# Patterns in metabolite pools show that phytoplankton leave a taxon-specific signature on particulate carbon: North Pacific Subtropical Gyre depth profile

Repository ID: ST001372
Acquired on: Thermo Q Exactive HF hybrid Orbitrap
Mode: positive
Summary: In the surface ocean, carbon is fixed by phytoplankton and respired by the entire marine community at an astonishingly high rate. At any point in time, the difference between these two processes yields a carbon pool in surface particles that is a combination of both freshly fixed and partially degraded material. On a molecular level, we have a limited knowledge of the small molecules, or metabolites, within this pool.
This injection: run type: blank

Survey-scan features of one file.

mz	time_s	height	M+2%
192.062	362	6.0e4	-
130.967	362	6.0e4	-
170.978	362	5.0e4	-
362.348	362	6.4e5	-
286.399	362	5.9e5	-
535.839	362	5.6e5	-
325.348	362	5.1e5	-
346.362	362	4.3e5	-
531.845	362	3.3e5	-
507.844	362	3.1e5	-
308.861	362	2.7e5	-
324.397	362	2.7e5	-
227.936	362	2.2e5	-
361.350	362	2.1e5	-
348.350	362	2.1e5	-
495.797	362	1.7e5	-
467.802	362	1.6e5	-
265.886	362	1.6e5	-
506.834	362	1.6e5	-
283.371	362	1.5e5	-
509.813	362	1.5e5	-
492.817	362	1.4e5	-
504.834	362	1.3e5	-
534.829	362	1.3e5	-
368.864	362	1.3e5	-
324.350	362	1.2e5	-
303.388	362	1.2e5	-
481.818	362	1.2e5	-
176.972	362	9.2e4	-
312.943	362	9.0e4	-
389.252	362	7.4e4	-
168.993	362	5.7e4	-
789.317	362	5.1e4	-
610.345	362	1.3e5	-
587.269	362	1.1e5	-
531.244	362	1.1e5	-
367.270	362	7.6e4	-
582.313	362	5.4e4	-
384.296	363	8.8e4	-
434.239	363	5.9e4	-
